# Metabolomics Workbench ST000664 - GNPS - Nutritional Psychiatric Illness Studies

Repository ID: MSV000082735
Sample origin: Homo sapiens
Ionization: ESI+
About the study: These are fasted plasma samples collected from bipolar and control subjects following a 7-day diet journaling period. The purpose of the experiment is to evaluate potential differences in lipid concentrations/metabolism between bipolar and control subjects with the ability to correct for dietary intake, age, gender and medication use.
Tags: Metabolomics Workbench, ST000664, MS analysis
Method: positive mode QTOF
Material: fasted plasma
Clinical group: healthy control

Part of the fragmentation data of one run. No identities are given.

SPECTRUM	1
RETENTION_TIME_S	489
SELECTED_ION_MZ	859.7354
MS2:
184.0732,18
783.6733,1
801.6792,100
859.7256,19

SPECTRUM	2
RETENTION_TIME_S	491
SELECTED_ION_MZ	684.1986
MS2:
73.0481,1
147.0645,1
207.0332,2
221.0845,4
225.0423,1
266.9974,1
281.0471,3
285.0038,1
295.1045,1
324.9828,1
341.0183,15
355.0688,10
359.0298,1
400.9842,2
429.0881,26
445.1195,1
474.9987,1
489.0511,1
651.1365,1
666.6289,1
667.1738,1
681.9888,1
684.1968,100

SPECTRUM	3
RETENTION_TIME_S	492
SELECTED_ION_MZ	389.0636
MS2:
116.9682,28
134.9797,4
152.9892,2
195.0361,100
329.0074,2
371.0540,21
389.0634,8

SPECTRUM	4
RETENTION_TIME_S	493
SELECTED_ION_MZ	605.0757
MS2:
67.0545,2
217.0182,100
223.0477,1
335.1831,4
411.0452,82
411.0802,3
587.0596,4
605.0723,10

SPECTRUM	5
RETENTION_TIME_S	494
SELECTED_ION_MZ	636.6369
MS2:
59.0636,15
69.0712,1
195.0353,3
264.2653,8
264.2792,2
337.2696,20
339.2877,23
472.9781,4
554.4461,4
576.4288,7
578.5859,3
600.5807,1
601.5124,66
618.6093,32
619.5256,14
636.6387,100

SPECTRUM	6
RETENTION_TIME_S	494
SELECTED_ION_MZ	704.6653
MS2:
59.0625,11
122.0847,1
184.0730,8
185.0754,1
262.2479,1
419.2570,1
628.6026,5
669.5985,1
702.3974,2
704.6641,100

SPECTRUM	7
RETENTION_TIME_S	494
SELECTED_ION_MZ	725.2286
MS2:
59.0618,8
116.9684,7
195.0376,100
427.0104,37
603.0099,21
603.0392,21
621.0212,23
621.0473,42
643.4954,13
643.5395,21
665.0103,24
666.4833,8
725.2359,26

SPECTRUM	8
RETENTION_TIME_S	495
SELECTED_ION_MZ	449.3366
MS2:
59.0631,100
135.0199,5
162.9401,8
195.0368,18
196.0358,4
197.0420,7
253.0894,10
254.1008,14
255.0944,15
264.2659,10
420.3195,10
449.3424,34

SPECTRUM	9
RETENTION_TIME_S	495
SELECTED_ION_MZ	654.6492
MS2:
59.0640,21
60.0669,1
262.2542,1
369.3547,1
565.5273,1
581.2656,1
593.5934,3
636.6201,10
637.2807,2
637.3120,11
637.5622,4
654.6494,100

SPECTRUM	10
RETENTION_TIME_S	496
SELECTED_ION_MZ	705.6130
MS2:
59.0628,100
60.0691,3
184.0734,61
185.0808,8
262.2588,3
294.3208,13
629.5515,43
629.6064,14
629.6259,5

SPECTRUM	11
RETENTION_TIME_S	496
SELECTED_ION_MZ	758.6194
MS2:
184.0741,100
335.3345,4
339.2896,70
367.3203,12
392.2926,6
420.3236,35
462.2967,4
617.5823,27

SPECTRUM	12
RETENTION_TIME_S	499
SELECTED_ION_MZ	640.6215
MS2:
60.0463,1
195.0375,6
253.0855,3
264.2675,2
265.2646,1
272.2543,1
282.2755,4
300.2870,6
318.2995,4
337.2697,1
338.2697,1
339.2906,2
340.2948,4
341.2937,1
342.3069,1
343.3175,1
371.0567,8
389.0543,2
389.0703,3
565.0700,5
603.5393,4
604.6057,5
605.5410,39
622.6067,60
623.3107,3
623.5530,2
638.5612,1
640.6176,100

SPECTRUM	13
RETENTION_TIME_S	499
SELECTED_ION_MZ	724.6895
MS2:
59.0631,15
59.0750,2
341.2953,11
364.2605,4
423.3626,11
473.3764,4
499.3702,9
500.3652,6
500.3897,9
501.3497,1
501.3834,10
501.4081,3
577.5110,2
609.5748,5
621.0278,8
648.6350,8
664.3997,5
689.4991,13
689.5963,5
707.5292,11
707.5526,2
707.5863,3
724.6825,100

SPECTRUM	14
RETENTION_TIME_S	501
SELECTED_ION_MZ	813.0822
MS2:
184.0730,46
252.2690,2
264.2681,28
265.2705,2
282.2796,4
368.3816,1
602.6219,3
614.6234,13
615.6209,1
616.6338,3
632.6286,49
633.6165,1
633.6403,3
650.6382,6
778.6055,1
779.6119,1
787.6630,2
788.6036,1
788.6627,2
794.6860,100
795.6819,14
809.6370,3
810.5941,1
810.6302,1

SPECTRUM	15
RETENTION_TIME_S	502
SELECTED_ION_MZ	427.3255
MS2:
86.0968,1
93.0718,1
104.1078,1
118.9219,2
136.9298,1
148.8875,1
162.9462,14
180.9565,2
184.0765,1
222.0175,2
232.9771,1
240.0323,3
262.9834,1
264.2684,11
295.2034,2
308.2122,1
324.3290,1
324.9006,1
344.9939,1
376.3890,1
376.4148,1
404.3150,1
406.3354,2
412.3208,2
418.3228,22
418.8224,2
424.3414,1
427.3297,100

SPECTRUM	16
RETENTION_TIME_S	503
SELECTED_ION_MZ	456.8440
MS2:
59.0621,2
86.0965,3
118.9303,1
136.9247,2
162.9465,10
162.9612,2
184.0722,1
222.0190,6
232.9771,3
240.0287,2
262.2531,1
264.2675,8
293.0000,5
314.9881,9
315.0064,2
376.4013,2
396.9337,6
396.9881,19
418.3238,26
426.8153,9
427.3274,100
427.8251,15
456.8421,14

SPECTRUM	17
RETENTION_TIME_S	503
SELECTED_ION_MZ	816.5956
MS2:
86.0973,2
124.9999,5
184.0732,100
185.0761,34
758.5654,7
798.6921,15
814.0654,8

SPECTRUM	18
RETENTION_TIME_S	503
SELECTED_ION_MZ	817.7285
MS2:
124.9996,2
184.0736,100
185.0765,36
186.0778,13
759.5700,7
799.6937,9
815.0750,4

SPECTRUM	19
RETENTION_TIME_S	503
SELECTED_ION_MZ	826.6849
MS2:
184.0733,34
632.6320,1
654.6121,9
655.6141,1
767.5944,1
768.5833,5
778.6027,28
779.6127,3
797.1395,2
815.6970,100
816.7015,9

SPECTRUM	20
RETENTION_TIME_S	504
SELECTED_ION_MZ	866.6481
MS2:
184.0724,34
415.2693,2
518.8647,3
527.3137,2
614.6187,2
632.6329,7
654.6192,33
661.5999,2
667.6031,7
683.5862,2
683.6428,8
771.3384,2
778.6063,37
778.6332,6
778.6622,2
807.5964,6
808.5859,100
835.1758,19
835.6656,3
837.6696,31

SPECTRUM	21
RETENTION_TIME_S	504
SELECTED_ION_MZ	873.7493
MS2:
184.0733,16
797.6918,1
815.6981,100
873.7523,15

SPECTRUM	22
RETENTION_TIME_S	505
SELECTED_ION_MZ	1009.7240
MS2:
184.0734,12
797.6823,1
815.6984,100
1009.7284,22

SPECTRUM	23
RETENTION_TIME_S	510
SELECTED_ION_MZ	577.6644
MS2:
525.8911,100

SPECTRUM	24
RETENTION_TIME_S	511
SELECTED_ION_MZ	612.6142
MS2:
95.0877,1
135.1163,1
191.1795,2
264.2686,38
311.3070,1
313.2725,36
313.2883,7
339.2897,45
487.0592,2
577.5184,100
579.5163,7
595.5218,2
595.5396,1
612.6066,86

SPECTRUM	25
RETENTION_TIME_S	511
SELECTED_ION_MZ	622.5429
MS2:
236.2365,1
252.2683,5
264.2689,55
282.2791,9
340.3573,2
574.5900,3
586.5901,14
604.6004,100

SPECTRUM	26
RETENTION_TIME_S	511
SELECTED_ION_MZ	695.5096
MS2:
155.0098,1
295.1954,11
313.2043,2
323.2263,17
327.2846,1
337.2066,1
341.2375,3
341.3050,1
351.2197,1
369.2282,1
379.2536,2
397.2594,1
575.4855,1
579.4912,2
579.5228,1
579.5484,1
580.5364,40
593.4679,1
593.4893,1
635.4897,38
653.4958,2
678.5178,1
695.5116,100

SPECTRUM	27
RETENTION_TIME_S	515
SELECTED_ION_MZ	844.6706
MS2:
184.0730,14
195.0352,2
196.0379,1
786.5936,13
837.6656,1
844.6753,100

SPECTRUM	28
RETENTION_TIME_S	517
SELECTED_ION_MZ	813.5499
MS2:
59.0633,3
184.0738,100
217.0183,24
619.5259,37
628.5376,3
633.6355,3
795.6824,13
811.0651,2

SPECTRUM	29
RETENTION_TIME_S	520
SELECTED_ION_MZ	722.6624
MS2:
59.0628,9
100.1130,22
161.1354,2
184.0788,2
282.2831,4
319.2251,5
321.2115,7
322.2052,3
322.2172,5
323.2248,4
369.3534,39
378.2330,2
404.3220,8
451.2259,3
453.2103,3
579.3461,3
581.5376,9
605.5947,4
605.6144,4
607.5615,25
631.6119,3
662.4765,3
662.5131,23
662.5667,3
687.5985,3
705.4863,16
705.5283,7
722.6702,100

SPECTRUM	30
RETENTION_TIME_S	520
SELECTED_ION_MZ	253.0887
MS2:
59.0638,44
88.9379,3
114.9524,3
116.9691,73
134.9790,7
152.9898,3
195.0374,100
253.0919,11

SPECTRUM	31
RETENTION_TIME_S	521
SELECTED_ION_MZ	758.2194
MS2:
147.0675,2
184.0732,29
207.0336,1
221.0844,4
281.0513,15
299.0673,1
326.9656,1
341.0193,7
355.0698,5
359.0240,1
415.0379,5
429.0861,10
496.3311,1
503.1038,14
698.4685,1
741.1716,1
758.2155,100

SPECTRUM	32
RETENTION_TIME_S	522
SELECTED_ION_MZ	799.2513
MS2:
59.0629,2
184.0724,2
217.0179,51
393.0329,3
411.0460,100
587.0562,7
605.0729,30
781.0811,2
799.2431,16

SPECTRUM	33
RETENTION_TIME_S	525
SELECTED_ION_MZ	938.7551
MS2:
59.0607,1
184.0755,7
577.5134,1
658.6090,2
659.6102,6
780.5463,1
794.6129,1
794.6447,1
837.6704,3
838.6940,1
853.6631,1
853.6808,2
876.6643,1
878.4747,2
878.5876,3
878.7089,1
879.7007,3
880.7073,100
920.7458,1
938.7543,59

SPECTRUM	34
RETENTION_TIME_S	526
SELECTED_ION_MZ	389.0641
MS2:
116.9687,29
134.9781,4
152.9895,2
195.0368,100
329.0055,2
371.0546,22
389.0657,8

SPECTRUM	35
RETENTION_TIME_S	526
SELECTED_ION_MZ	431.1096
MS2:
116.9681,14
134.9779,3
195.0362,70
237.0825,100
431.1108,7

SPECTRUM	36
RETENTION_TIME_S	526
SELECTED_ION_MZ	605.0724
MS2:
217.0174,100
281.1353,2
335.1829,1
393.0301,4
411.0460,99
500.0222,2
587.0319,3
605.0645,16

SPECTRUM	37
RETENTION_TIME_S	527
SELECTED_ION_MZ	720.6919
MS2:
59.0629,8
123.1157,2
161.1326,1
184.0733,11
317.2177,3
327.2998,2
335.2227,2
353.2687,1
369.3503,11
579.5287,72
605.5518,12
635.5378,2
644.6245,6
703.5443,13
718.3802,6
720.6918,100

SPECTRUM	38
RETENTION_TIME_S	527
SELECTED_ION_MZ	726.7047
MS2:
59.0612,8
185.1307,1
339.3376,2
358.2239,2
369.3465,2
425.3196,1
453.3531,6
532.3547,1
579.5195,4
594.4465,1
594.4723,2
611.5126,2
650.5314,20
666.9968,3
667.5181,3
668.6407,17
685.4219,2
708.6819,7
709.5390,9
726.7004,100

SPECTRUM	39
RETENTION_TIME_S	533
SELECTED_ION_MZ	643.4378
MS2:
267.2684,3
268.2716,2
285.2788,1
341.3039,48
342.3078,47
606.6189,3
607.5637,15
608.5653,100
609.6040,2
609.8289,1
609.9722,1
610.1843,5
610.5584,2
626.5768,6

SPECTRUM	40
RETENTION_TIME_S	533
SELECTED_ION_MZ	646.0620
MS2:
267.2690,1
341.3042,7
342.3072,15
343.3103,15
344.3138,8
608.5668,11
609.5745,5
610.5728,100
611.5739,14
628.5802,2

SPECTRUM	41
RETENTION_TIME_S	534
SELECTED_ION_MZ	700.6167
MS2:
75.0570,1
76.0424,2
325.3104,10
341.3029,21
369.3572,6
370.3552,4
371.3633,1
399.3500,2
537.4802,1
602.5052,2
607.5651,100
609.5447,1
609.5728,9
625.5701,4
625.6011,1
642.6280,3
665.6143,11
683.5507,3
683.6184,5
700.6131,35

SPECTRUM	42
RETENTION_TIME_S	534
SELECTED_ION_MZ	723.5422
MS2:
322.1971,1
323.2264,31
341.2365,5
341.2997,1
379.2473,4
397.2621,2
579.3691,1
580.3690,1
603.5161,1
607.4908,2
608.5649,1
663.5200,43
681.5355,1
706.4955,4
723.5423,100

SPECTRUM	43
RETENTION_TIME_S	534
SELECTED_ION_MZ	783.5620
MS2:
184.0735,4
323.2250,12
341.2424,2
379.2496,2
397.2554,1
607.4996,1
663.5208,33
664.5284,2
723.5418,100
724.5466,8
783.5643,32

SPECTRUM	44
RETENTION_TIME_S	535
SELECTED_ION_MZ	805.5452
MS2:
184.0739,30
185.0754,5
195.0365,1
341.3022,3
342.3092,3
359.3138,5
360.3188,3
363.2858,1
405.2290,17
428.2520,1
429.2407,4
430.2581,3
479.2686,3
608.5641,2
647.5597,4
745.5268,100
803.0558,2
805.5462,46

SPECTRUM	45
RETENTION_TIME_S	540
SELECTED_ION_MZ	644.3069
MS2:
341.3045,7
342.3083,13
343.3111,8
607.5635,4
608.5672,16
609.5694,100
627.5786,3

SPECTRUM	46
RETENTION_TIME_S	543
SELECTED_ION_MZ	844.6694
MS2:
116.9678,5
134.9783,1
184.0725,23
185.0778,2
195.0362,100
217.0186,2
218.0215,1
632.6232,6
647.5584,2
650.5529,1
650.5727,3
650.6454,3
659.5911,2
784.4753,3
786.6000,29
826.7260,1

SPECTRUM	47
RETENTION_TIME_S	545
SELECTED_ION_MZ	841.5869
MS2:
184.0733,3
217.0171,57
647.4700,2
647.5565,93
656.5631,1
783.5724,3
841.5823,100

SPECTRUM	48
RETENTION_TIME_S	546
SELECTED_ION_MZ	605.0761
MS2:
217.0181,100
393.0312,1
411.0465,88
605.0746,10

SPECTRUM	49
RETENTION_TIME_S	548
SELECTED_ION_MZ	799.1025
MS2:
217.0175,56
393.0355,3
411.0464,100
587.0585,5
605.0723,29
781.0798,1
799.1010,20

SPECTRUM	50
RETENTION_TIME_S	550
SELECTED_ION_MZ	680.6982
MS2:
59.0629,13
135.1157,1
147.1166,1
277.2157,2
287.2828,1
295.2227,1
365.3208,1
367.3350,4
369.3498,32
383.3300,3
427.0059,3
439.2012,1
439.2191,1
495.2659,11
551.3240,12
565.5005,1
607.3882,15
621.0379,4
621.5214,1
622.6447,2
645.5531,11
645.5988,1
662.6498,3
662.6752,4
663.4497,54
663.5558,1
663.5867,1
680.6992,100

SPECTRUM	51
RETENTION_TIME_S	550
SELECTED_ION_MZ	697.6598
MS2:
59.0632,100
100.1138,5
282.2766,5
283.2809,6
293.2089,3
311.2198,5
339.2888,12
340.3003,5
341.3040,10
342.3095,9
369.3520,35
370.3559,61
398.3279,5
580.5375,14
582.5414,74
637.4844,5
652.6515,11
661.6677,7
662.5872,9
679.6777,86
680.5715,6
680.6083,9
